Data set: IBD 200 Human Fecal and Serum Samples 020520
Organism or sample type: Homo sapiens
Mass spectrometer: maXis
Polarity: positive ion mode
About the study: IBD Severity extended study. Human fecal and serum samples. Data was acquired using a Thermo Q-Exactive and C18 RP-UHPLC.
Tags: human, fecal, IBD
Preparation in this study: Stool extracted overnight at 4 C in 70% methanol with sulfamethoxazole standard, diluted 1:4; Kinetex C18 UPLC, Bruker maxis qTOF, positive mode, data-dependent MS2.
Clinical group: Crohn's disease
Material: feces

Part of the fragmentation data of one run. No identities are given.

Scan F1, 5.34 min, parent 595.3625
(133.0860 100),(89.0605 61),(124.0810 48),(177.1124 39),(102.0684 38),(144.0779 24),(146.0944 21),(166.0907 21),(80.0555 16),(221.1373 16),(155.0994 14),(168.1073 13),(73.0289 10),(188.1040 9),(235.7959 8),(210.1181 8),(87.0439 8),(232.1285 8),(175.0957 7),(265.1640 7),(199.1259 6),(134.0894 6),(481.2563 5),(111.0728 4),(219.1172 4),(243.1486 3),(298.1659 3),(254.1412 3)

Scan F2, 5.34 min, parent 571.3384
(133.0860 100),(89.0603 68),(124.0815 57),(102.0682 48),(146.0941 39),(144.0770 35),(177.1120 34),(166.0900 22),(188.1029 22),(73.0294 20),(80.0546 20),(254.1434 18),(155.0997 16),(221.1388 13),(210.1166 13),(168.1070 11),(276.1572 10),(232.1273 8),(131.0705 8),(175.0883 7),(235.7916 6),(134.0888 6),(437.2406 6),(481.2576 5),(190.1229 5),(393.2097 5),(111.0693 5),(265.1677 5)

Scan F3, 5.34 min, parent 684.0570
(133.0864 100),(124.0813 64),(177.1123 64),(89.0601 54),(146.0943 42),(102.0679 40),(168.1064 27),(166.0907 21),(221.1388 20),(155.1001 19),(73.0294 17),(144.0771 16),(87.0440 12),(80.0553 12),(117.0923 10),(199.1273 9),(210.1170 9),(190.1203 9),(232.1299 9),(265.1627 8),(188.1023 8),(175.0952 8),(131.0704 6),(178.1170 6),(254.1430 6),(111.0728 6),(73.0654 6),(243.1533 5)

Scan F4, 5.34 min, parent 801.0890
(133.0861 100),(177.1125 73),(124.0811 60),(89.0612 40),(146.0940 32),(168.1074 29),(102.0682 25),(155.0994 24),(221.1402 22),(117.0902 19),(210.1162 18),(87.0442 17),(199.1233 17),(265.1648 16),(188.1034 15),(131.0692 15),(175.0972 13),(144.0756 12),(212.1334 11),(73.0293 9),(190.1251 9),(178.1168 8),(161.1176 7),(166.0923 7),(243.1488 7),(222.1409 6),(235.7912 6),(201.1089 6)

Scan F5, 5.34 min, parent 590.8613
(133.0861 100),(89.0597 89),(102.0680 59),(177.1111 51),(124.0808 33),(144.0766 28),(146.0945 28),(87.0449 28),(80.0559 21),(73.0297 19),(155.1014 16),(131.0693 15),(232.1294 14),(221.1383 14),(188.1046 11),(166.0905 11),(349.1816 10),(525.2883 10),(58.0425 9),(175.0931 9),(190.1210 8),(139.0531 8),(507.2710 8),(199.0894 8),(210.1124 7),(481.2532 7),(569.3108 7),(463.2567 7)

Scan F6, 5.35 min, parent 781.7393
(133.0857 100),(124.0802 88),(177.1124 79),(146.0950 51),(221.1387 43),(89.0600 42),(102.0680 42),(168.1076 38),(166.0904 24),(144.0767 18),(265.1633 13),(199.1231 12),(155.0987 11),(219.1253 11),(232.1336 10),(190.1211 10),(80.0547 10),(73.0300 9),(243.1546 9),(134.0905 9),(188.1048 9),(210.1183 8),(175.0983 8),(117.0904 8),(201.1091 8),(178.1160 7),(143.0687 7),(157.0824 6)

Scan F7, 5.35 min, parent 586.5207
(133.0862 100),(124.0811 66),(89.0602 56),(177.1112 55),(102.0672 46),(146.0936 34),(144.0768 20),(210.1156 18),(221.1371 17),(155.0984 16),(80.0555 16),(168.1071 13),(73.0289 13),(232.1275 12),(188.1015 11),(265.1659 10),(166.0906 9),(254.1423 9),(87.0444 9),(131.0685 8),(117.0918 6),(199.1255 6),(111.0737 6),(569.3120 5),(178.1150 5),(190.1213 5),(175.0968 5),(276.1579 4)

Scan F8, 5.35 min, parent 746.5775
(133.0864 100),(177.1129 62),(89.0602 57),(124.0806 51),(146.0939 33),(221.1392 26),(102.0678 26),(155.0990 23),(168.1068 16),(188.1037 16),(80.0546 14),(166.0887 14),(117.0924 11),(178.1158 10),(199.1267 10),(131.0701 9),(87.0448 9),(73.0293 8),(73.0660 7),(210.1146 7),(265.1574 7),(134.0882 7),(159.0987 6),(254.1434 6),(243.1500 5),(353.2144 5),(190.1205 5),(232.1259 5)

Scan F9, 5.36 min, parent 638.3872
(133.0864 100),(124.0813 65),(89.0602 57),(177.1132 52),(102.0680 45),(146.0941 25),(144.0774 18),(188.1034 17),(166.0901 16),(80.0547 16),(155.0990 15),(221.1392 15),(210.1161 12),(73.0294 12),(87.0452 10),(254.1429 9),(131.0691 9),(168.1075 8),(175.0946 8),(199.1269 7),(117.0917 7),(134.0903 6),(232.1298 6),(212.1349 6),(393.2057 5),(190.1196 5),(111.0731 5),(276.1522 4)

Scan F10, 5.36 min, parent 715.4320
(133.0864 100),(177.1120 58),(89.0601 56),(124.0811 49),(146.0938 42),(102.0676 33),(144.0772 21),(221.1396 21),(155.0990 18),(168.1065 17),(188.1043 16),(80.0546 14),(87.0450 13),(190.1194 12),(117.0922 12),(73.0293 12),(134.0900 10),(199.1240 9),(166.0902 9),(265.1634 9),(131.0705 8),(210.1153 8),(232.1336 8),(175.0973 7),(178.1176 7),(254.1409 6),(212.1351 6),(111.0727 6)

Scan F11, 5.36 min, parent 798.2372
(133.0863 100),(124.0814 80),(177.1120 66),(102.0689 47),(89.0600 42),(146.0943 27),(221.1423 23),(168.1075 23),(190.1200 22),(199.1252 22),(155.0992 20),(175.0946 15),(166.0895 13),(212.1325 13),(219.1233 12),(188.1050 12),(80.0555 11),(265.1676 11),(250.8055 10),(159.1015 9),(353.2144 9),(397.2469 8),(144.0756 8),(309.1958 8),(134.0889 8),(234.1466 7),(297.9315 7),(254.1422 7)

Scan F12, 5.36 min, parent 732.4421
(133.0860 100),(177.1121 51),(89.0601 50),(124.0808 43),(146.0951 38),(102.0681 31),(221.1397 26),(155.1000 18),(188.1033 16),(166.0905 15),(144.0767 15),(87.0448 13),(73.0293 12),(265.1631 12),(232.1317 10),(210.1126 9),(199.1252 9),(131.0712 8),(113.0588 8),(168.1067 8),(117.0925 7),(73.0673 6),(80.0557 6),(134.0894 6),(219.1261 6),(254.1391 6),(161.1170 5),(175.0931 5)

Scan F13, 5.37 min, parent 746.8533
(133.0866 100),(177.1131 69),(89.0608 53),(124.0804 47),(146.0938 35),(102.0679 34),(166.0909 31),(221.1377 30),(168.1062 26),(199.1260 22),(117.0916 20),(190.1226 20),(188.1024 20),(87.0442 16),(155.0987 16),(134.0894 16),(254.1426 15),(210.1168 13),(144.0779 12),(73.0291 11),(232.1301 10),(265.1609 10),(265.1422 9),(175.0965 9),(73.0660 9),(201.1169 8),(279.8237 7),(178.1165 7)

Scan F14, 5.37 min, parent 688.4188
(133.0859 100),(177.1129 60),(124.0809 51),(89.0603 49),(102.0680 49),(146.0943 42),(80.0550 22),(168.1075 21),(166.0907 18),(188.1031 17),(221.1401 16),(87.0444 16),(144.0777 16),(131.0703 13),(155.0991 12),(199.1284 12),(73.0297 11),(73.0648 10),(178.1163 9),(134.0886 9),(254.1399 9),(117.0903 7),(265.1634 7),(210.1160 7),(175.0955 6),(232.1287 6),(90.0623 5),(125.0830 4)

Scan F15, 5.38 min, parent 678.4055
(133.0861 100),(177.1125 58),(124.0808 55),(89.0603 47),(146.0938 38),(102.0677 37),(221.1386 26),(144.0776 23),(188.1030 21),(168.1050 21),(210.1181 20),(155.0999 20),(166.0922 16),(80.0545 15),(87.0443 13),(175.0938 11),(265.1629 8),(131.0695 8),(117.0932 8),(199.1265 7),(73.0281 7),(190.1188 7),(243.1514 6),(161.1162 6),(276.1579 5),(193.1119 5),(232.1307 5),(134.0883 5)

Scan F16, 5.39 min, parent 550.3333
(133.0858 100),(89.0594 80),(124.0811 53),(177.1126 52),(102.0688 48),(166.0906 29),(144.0775 22),(155.0999 17),(146.0930 17),(80.0541 15),(232.1247 13),(210.1187 13),(87.0449 13),(190.1215 12),(122.0651 10),(188.1063 10),(375.1942 10),(276.1573 8),(131.0696 8),(309.1915 7),(265.1467 7),(73.0297 7),(222.1422 6),(393.2087 6),(347.1776 6),(420.2166 6),(181.0835 6),(191.1303 6)

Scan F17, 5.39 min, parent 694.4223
(133.0864 100),(177.1118 69),(89.0601 59),(124.0814 53),(102.0682 40),(146.0936 36),(155.0993 28),(188.1046 25),(221.1406 24),(144.0773 23),(166.0913 19),(168.1076 18),(190.1217 18),(232.1295 17),(80.0544 16),(199.1259 15),(117.0925 15),(175.0965 14),(243.1505 11),(131.0708 10),(210.1189 9),(87.0441 9),(178.1145 8),(212.1370 8),(113.0597 7),(73.0291 7),(199.0945 7),(157.0851 5)

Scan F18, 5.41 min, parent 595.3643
(133.0864 100),(89.0605 91),(102.0680 62),(124.0812 57),(177.1131 48),(144.0771 36),(146.0942 29),(166.0903 24),(73.0289 19),(221.1366 18),(188.1038 18),(232.1302 13),(134.0890 11),(254.1403 11),(155.1004 9),(210.1167 9),(80.0545 9),(199.0948 8),(87.0451 8),(131.0718 7),(168.1090 7),(199.1252 7),(437.2365 7),(117.0906 7),(175.0932 6),(58.0432 6),(393.2124 6),(265.1491 6)

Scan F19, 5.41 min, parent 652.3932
(133.0862 100),(89.0606 53),(177.1127 49),(124.0812 40),(102.0681 27),(166.0897 25),(146.0944 19),(144.0769 17),(87.0456 13),(188.1034 12),(168.1070 11),(254.1447 10),(221.1378 10),(117.0923 10),(265.1423 9),(131.0724 9),(178.1181 8),(134.0897 8),(73.0305 8),(210.1182 8),(155.0999 8),(232.1290 8),(199.1239 7),(80.0555 6),(276.1559 6),(375.2024 5),(175.0964 5),(235.7903 5)

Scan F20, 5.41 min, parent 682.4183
(133.0863 100),(177.1135 54),(89.0598 47),(124.0807 38),(102.0679 29),(146.0944 24),(144.0763 22),(221.1392 16),(155.1002 16),(168.1085 13),(80.0558 13),(166.0901 13),(117.0921 12),(188.1018 11),(199.1260 10),(134.0899 9),(210.1167 9),(265.1656 9),(232.1292 8),(87.0446 8),(131.0708 8),(90.0633 7),(111.0710 7),(178.1131 7),(190.1193 6),(254.1451 6),(331.1676 6),(159.1023 5)

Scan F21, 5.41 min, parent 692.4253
(133.0868 100),(177.1127 97),(124.0813 68),(89.0594 65),(146.0951 49),(155.0996 48),(102.0677 40),(166.0902 35),(188.1040 27),(80.0548 26),(144.0760 24),(190.1228 22),(221.1382 20),(210.1168 20),(232.1292 18),(175.0900 13),(87.0443 12),(159.1003 12),(199.1249 12),(243.1479 12),(265.1689 10),(73.0286 10),(254.1454 9),(168.1062 9),(207.7879 9),(131.0688 9),(178.1164 8),(134.0927 8)

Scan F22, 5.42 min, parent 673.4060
(133.0863 100),(89.0607 68),(177.1128 67),(124.0815 50),(102.0686 47),(146.0945 43),(166.0903 22),(221.1403 20),(87.0447 18),(168.1080 17),(188.1020 17),(210.1164 16),(155.0985 15),(144.0762 14),(199.1253 14),(117.0909 12),(73.0294 12),(134.0901 11),(190.1197 11),(276.1562 10),(265.1655 10),(175.0941 8),(131.0681 8),(191.7678 7),(232.1306 7),(80.0545 6),(254.1454 6),(393.2212 6)

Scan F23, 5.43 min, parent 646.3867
(133.0864 100),(89.0604 61),(177.1133 43),(102.0681 43),(124.0811 36),(166.0912 31),(644.0115 28),(221.1391 26),(188.1035 26),(144.0780 23),(155.0985 19),(146.0955 18),(80.0553 17),(210.1167 13),(87.0446 13),(168.1058 13),(131.0698 11),(73.0287 10),(254.1411 8),(175.0914 7),(265.1690 7),(235.7943 7),(117.0929 7),(199.1241 6),(276.1578 6),(309.1945 6),(111.0740 6),(270.8960 6)

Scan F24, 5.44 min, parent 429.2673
(429.2616 100),(355.2654 30),(213.1644 9),(356.2726 8),(133.1020 6),(227.1807 4),(159.1162 4),(373.2724 4),(319.2472 3),(139.0752 3),(207.1363 3),(409.1978 3)

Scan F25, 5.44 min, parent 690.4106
(133.0865 100),(89.0601 69),(177.1129 58),(102.0686 51),(124.0810 46),(146.0938 43),(144.0761 30),(188.1035 27),(155.0988 26),(221.1379 20),(166.0906 18),(168.1072 17),(210.1161 16),(87.0440 16),(232.1285 15),(131.0705 13),(175.0980 12),(80.0557 12),(199.1266 12),(219.1254 11),(254.1470 8),(212.1319 7),(265.1472 7),(279.8235 7),(190.1206 7),(287.1566 6),(657.3630 6),(113.0629 6)

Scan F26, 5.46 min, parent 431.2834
(429.2610 100),(411.2193 10),(393.2101 9),(273.1917 5),(119.0901 4),(133.0991 4),(355.2710 4),(357.2635 4),(356.2625 4),(412.2202 4),(123.0778 3),(212.9708 3),(145.1008 3)

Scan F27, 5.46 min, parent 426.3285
(355.2634 100),(356.2652 29),(213.1633 27),(353.2484 23),(371.2544 17),(393.2066 14),(245.1556 14),(121.1037 13),(199.1495 13),(119.0840 12),(247.1673 12),(227.1415 12),(411.2242 11),(161.1361 11),(133.1039 10),(207.1368 9),(145.1019 9),(159.1170 9),(147.1163 8),(239.1840 8),(201.1683 8),(209.1347 8),(95.0878 8),(260.1753 7),(107.0891 7),(161.0981 7),(148.1187 7),(171.1150 7)

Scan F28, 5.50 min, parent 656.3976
(133.0863 100),(177.1138 57),(124.0805 56),(89.0605 54),(102.0664 42),(188.1032 24),(221.1375 24),(155.0988 22),(166.0887 22),(146.0934 21),(144.0765 20),(80.0550 18),(87.0438 14),(168.1068 14),(232.1298 14),(254.1449 11),(175.0975 11),(210.1160 11),(131.0683 9),(73.0291 9),(134.0903 8),(265.1591 8),(199.1280 8),(309.1948 7),(189.1018 7),(223.1508 6),(117.0910 6),(393.2119 6)

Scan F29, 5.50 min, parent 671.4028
(133.0858 100),(177.1125 63),(89.0605 60),(102.0687 53),(124.0814 40),(146.0950 32),(188.1042 29),(166.0906 27),(210.1163 23),(80.0551 23),(232.1304 20),(221.1398 18),(144.0778 17),(254.1427 16),(155.0990 15),(168.1057 15),(87.0452 12),(190.1210 12),(73.0301 12),(175.0986 11),(131.0716 10),(199.1237 9),(265.1494 9),(178.1177 8),(437.2285 7),(279.8161 7),(353.2181 6),(245.1362 6)

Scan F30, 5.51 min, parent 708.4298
(133.0862 100),(89.0597 48),(177.1127 46),(166.0894 36),(124.0826 30),(188.1027 23),(102.0677 22),(155.1011 19),(80.0540 16),(144.0764 16),(199.1269 16),(117.0926 14),(146.0924 13),(232.1283 12),(87.0437 9),(243.1529 9),(168.1079 8),(221.1382 8),(254.1405 8),(190.1214 8),(193.1102 7),(210.1148 7),(644.0091 7),(131.0704 7),(113.0622 7),(221.1193 7),(265.1679 6),(309.1887 5)

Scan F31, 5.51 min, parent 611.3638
(133.0860 100),(89.0597 50),(124.0811 48),(177.1130 37),(166.0894 29),(155.0984 27),(102.0673 26),(144.0764 25),(232.1293 22),(221.1393 19),(609.3339 19),(80.0550 18),(146.0952 16),(168.1067 13),(188.1007 12),(87.0459 11),(210.1154 10),(393.2131 9),(175.0972 8),(73.0294 8),(131.0683 7),(134.0904 7),(235.7963 7),(309.1905 6),(481.2566 6),(265.1662 5),(525.2885 5),(117.0927 5)

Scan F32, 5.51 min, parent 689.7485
(133.0861 100),(177.1139 49),(89.0604 48),(124.0809 46),(102.0677 34),(146.0938 33),(166.0909 24),(80.0558 18),(190.1208 18),(221.1397 17),(188.1031 16),(87.0449 14),(144.0787 12),(155.0985 11),(131.0705 9),(254.1388 8),(134.0879 8),(243.1518 7),(279.8194 7),(117.0898 7),(481.2616 7),(232.1295 6),(199.1238 6),(265.1740 5),(210.1157 5),(199.0916 4),(235.7949 4),(168.1051 4)

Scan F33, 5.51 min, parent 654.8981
(133.0861 100),(89.0601 60),(177.1123 44),(102.0682 39),(124.0814 34),(144.0770 31),(166.0896 26),(188.1040 23),(146.0940 22),(155.1001 17),(199.1257 15),(87.0445 14),(232.1293 13),(221.1396 12),(235.7952 11),(210.1201 9),(73.0284 8),(80.0542 8),(254.1435 8),(276.1567 8),(168.1077 7),(201.1121 7),(265.1671 6),(134.0890 6),(193.1111 5),(115.0786 5),(131.0733 5),(190.1243 4)

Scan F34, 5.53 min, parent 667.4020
(133.0856 100),(177.1118 57),(89.0599 40),(124.0817 31),(102.0674 26),(146.0950 24),(166.0894 21),(144.0759 21),(210.1189 19),(188.1029 19),(155.1006 16),(73.0291 15),(87.0453 13),(221.1366 13),(265.1643 11),(232.1290 10),(80.0555 10),(235.7984 9),(178.1161 8),(254.1438 7),(168.1037 7),(131.0707 6),(309.1685 6),(361.1883 6),(437.2407 5),(243.1501 5),(279.8155 5),(287.1492 5)

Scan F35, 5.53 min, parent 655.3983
(133.0865 100),(177.1129 82),(124.0807 76),(89.0591 51),(146.0937 47),(166.0912 36),(102.0681 33),(188.1037 30),(210.1180 26),(87.0457 25),(144.0788 25),(168.1081 24),(199.1240 24),(221.1407 20),(155.0996 19),(243.1491 13),(175.0963 11),(232.1286 10),(265.1614 10),(73.0295 9),(235.7944 9),(134.0885 9),(191.7703 7),(265.1420 7),(73.0671 6),(249.1159 6),(254.1393 6),(282.7527 6)

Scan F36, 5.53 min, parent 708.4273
(133.0857 100),(177.1127 63),(89.0598 40),(124.0816 35),(168.1075 31),(146.0940 30),(188.1043 23),(199.1251 18),(221.1387 15),(102.0683 13),(87.0436 13),(117.0879 10),(166.0897 10),(144.0790 9),(265.1618 9),(254.1419 9),(190.1189 9),(210.1196 8),(131.0647 8),(317.9716 8),(279.8192 7),(212.1311 7),(207.1130 7),(232.1283 7),(309.1673 6),(206.7769 6),(134.0888 6),(324.1543 6)

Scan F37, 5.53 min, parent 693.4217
(133.0874 100),(177.1133 68),(146.0938 43),(124.0808 42),(89.0597 38),(102.0683 30),(166.0880 25),(117.0911 24),(232.1277 22),(199.1246 22),(188.1030 20),(221.1415 18),(168.1065 17),(206.7749 15),(279.8200 14),(87.0437 12),(111.0720 8),(159.1034 8),(205.8690 7),(309.1748 7),(73.0278 7),(144.0798 6),(265.1714 6),(155.1039 6),(276.1528 6),(254.1503 6),(239.1449 6),(297.1655 6)

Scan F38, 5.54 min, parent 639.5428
(133.0862 100),(89.0602 72),(177.1132 57),(144.0762 42),(146.0928 36),(124.0797 34),(102.0675 26),(168.1075 25),(166.0906 24),(73.0290 23),(188.1011 21),(210.1164 18),(221.1377 15),(254.1410 14),(80.0545 12),(155.0979 11),(134.0864 10),(111.0726 10),(190.1216 10),(115.0762 10),(175.0926 9),(276.1544 9),(235.7973 8),(178.1218 8),(265.1679 8),(87.0448 7),(236.1280 7),(157.0854 7)

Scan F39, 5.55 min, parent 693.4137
(133.0867 100),(89.0591 84),(177.1129 75),(124.0804 60),(102.0689 40),(146.0948 35),(144.0777 35),(210.1174 33),(166.0904 26),(221.1377 26),(117.0927 22),(155.0995 20),(188.1046 19),(73.0283 18),(254.1419 16),(80.0541 16),(199.1251 15),(309.1876 14),(168.1082 13),(131.0698 13),(281.9053 9),(232.1343 7),(87.0443 7),(614.3410 7),(292.9114 7),(437.2437 7),(175.0957 7),(481.2657 6)

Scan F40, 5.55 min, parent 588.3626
(133.0867 100),(89.0599 83),(177.1126 46),(124.0804 41),(144.0777 34),(166.0887 31),(102.0678 30),(210.1165 25),(221.1414 23),(80.0543 21),(146.0953 16),(586.0529 13),(73.0291 12),(232.1292 11),(199.1249 10),(155.1004 9),(437.2450 9),(117.0910 8),(179.1006 7),(331.6722 7),(265.1455 7),(188.0948 6),(415.2719 6),(558.0156 6),(168.1043 6),(212.1318 6),(196.1079 6),(525.2891 6)

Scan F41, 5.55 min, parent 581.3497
(133.0859 100),(177.1120 51),(89.0606 46),(166.0898 30),(144.0780 30),(102.0680 24),(80.0550 21),(124.0818 19),(210.1175 16),(131.0691 15),(221.1374 15),(168.1074 14),(155.0993 14),(188.1030 13),(146.0946 10),(254.1429 9),(232.1283 9),(87.0458 9),(235.7936 7),(190.1185 5),(73.0662 5),(393.2090 4),(437.2406 4),(295.1562 4),(142.0902 4),(283.1654 4),(182.0948 4),(529.2892 4)

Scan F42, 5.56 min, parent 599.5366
(133.0868 100),(177.1122 70),(89.0599 62),(124.0812 45),(146.0937 41),(102.0675 38),(80.0558 35),(188.1041 34),(166.0900 22),(144.0773 20),(221.1358 17),(221.1178 17),(131.0696 16),(155.0997 14),(87.0456 13),(210.1182 13),(168.1075 10),(73.0284 9),(232.1317 9),(178.1129 8),(437.2450 8),(597.3284 8),(135.0915 8),(350.1858 8),(393.2142 7),(234.1487 7),(115.0769 7),(569.3188 7)

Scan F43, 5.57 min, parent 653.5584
(133.0865 100),(177.1128 52),(89.0590 43),(166.0907 30),(146.0938 24),(80.0542 22),(124.0803 22),(144.0780 22),(102.0687 21),(221.1368 20),(188.1040 14),(155.1002 14),(199.1309 11),(232.1266 9),(175.0993 9),(168.1083 8),(276.1577 8),(393.2131 8),(309.1899 7),(190.1159 7),(87.0462 6),(73.0288 6),(236.1294 6),(405.7166 6),(375.1993 6),(250.7982 5),(210.1168 5),(201.1105 5)

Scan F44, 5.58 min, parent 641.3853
(133.0865 100),(124.0813 73),(177.1116 71),(89.0601 68),(102.0678 45),(146.0940 39),(188.1041 26),(221.1385 21),(166.0901 21),(155.1001 19),(144.0769 19),(210.1167 17),(235.7946 16),(199.1263 15),(276.1545 12),(419.2276 12),(232.1297 11),(168.1076 11),(134.0894 10),(254.1383 10),(331.1677 10),(279.8216 10),(80.0559 9),(280.1574 9),(90.0627 8),(265.1632 8),(73.0285 8),(87.0444 8)

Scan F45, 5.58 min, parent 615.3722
(133.0859 100),(89.0599 75),(102.0675 63),(177.1127 61),(124.0813 47),(188.1042 31),(146.0932 25),(210.1179 24),(166.0900 24),(221.1374 20),(155.1007 18),(80.0556 14),(221.1185 13),(178.1183 11),(168.1079 9),(144.0788 9),(254.1445 9),(309.1789 8),(117.0910 8),(232.1260 8),(199.1304 7),(525.2891 7),(481.2652 7),(87.0463 7),(134.0886 7),(437.2414 7),(71.0510 6),(73.0285 6)

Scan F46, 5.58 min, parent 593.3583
(133.0864 100),(89.0601 78),(124.0816 63),(177.1133 38),(166.0904 28),(102.0684 28),(144.0767 25),(221.1381 20),(80.0551 20),(155.0988 19),(188.1026 17),(146.0945 13),(232.1285 11),(73.0282 11),(210.1153 10),(254.1401 9),(87.0447 9),(178.1149 8),(569.3173 8),(168.1087 7),(525.2812 7),(90.0631 7),(117.0905 6),(320.1792 6),(122.0656 6),(179.1021 6),(339.1768 6),(175.0877 6)

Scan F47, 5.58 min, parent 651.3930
(133.0864 100),(124.0810 64),(177.1129 60),(89.0593 44),(146.0945 37),(144.0777 34),(166.0906 27),(102.0690 26),(221.1380 25),(232.1299 17),(80.0550 16),(168.1075 12),(254.1403 12),(188.1055 11),(309.1854 10),(210.1146 10),(155.0985 9),(87.0466 9),(113.0594 9),(134.0911 9),(309.1689 8),(117.0908 8),(191.7675 8),(569.3052 8),(193.1146 7),(111.0717 7),(73.0311 7),(175.0997 7)

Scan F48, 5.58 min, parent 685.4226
(133.0863 100),(177.1122 94),(124.0814 76),(89.0599 61),(146.0946 36),(102.0687 27),(166.0909 26),(188.1031 25),(144.0782 23),(254.1436 23),(155.0987 20),(221.1400 18),(210.1230 17),(80.0539 17),(276.1579 14),(131.0700 13),(265.1573 12),(235.7939 12),(232.1281 11),(175.0947 10),(190.1266 10),(199.1243 10),(393.2216 10),(73.0291 9),(192.1005 9),(134.0882 8),(90.0654 8),(391.1991 8)

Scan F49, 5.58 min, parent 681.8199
(133.0857 100),(177.1139 67),(146.0942 55),(89.0600 51),(102.0681 40),(124.0812 36),(166.0896 26),(221.1371 24),(232.1320 23),(168.1064 21),(155.0988 19),(188.1036 18),(190.1197 18),(144.0783 17),(73.0290 16),(282.7484 13),(254.1410 13),(265.1662 10),(115.0784 10),(349.1847 10),(210.1192 10),(265.1459 9),(87.0458 8),(111.0714 8),(353.2122 8),(178.1185 8),(235.7900 7),(331.1731 7)

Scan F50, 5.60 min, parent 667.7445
(133.0863 100),(177.1122 79),(124.0806 73),(89.0606 68),(102.0678 48),(166.0906 42),(188.1020 39),(146.0939 25),(155.0980 22),(87.0448 22),(117.0913 21),(144.0773 20),(232.1265 19),(210.1164 17),(80.0541 15),(221.1372 14),(193.1122 13),(199.1240 12),(134.0895 12),(73.0276 11),(157.0838 11),(622.0272 11),(175.0948 11),(168.1081 10),(221.1168 10),(243.1527 9),(212.1373 9),(211.1203 8)

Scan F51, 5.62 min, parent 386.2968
(109.1016 100),(95.0859 99),(81.0708 30),(183.1742 25),(123.1167 20),(97.1028 20),(165.1668 17),(144.1030 16),(85.0293 15),(96.0908 15),(110.1050 13),(67.0549 13),(83.0867 10),(82.0740 8),(123.0841 7),(85.0637 6),(93.0706 6),(98.1049 5),(71.0479 4),(327.2204 3)
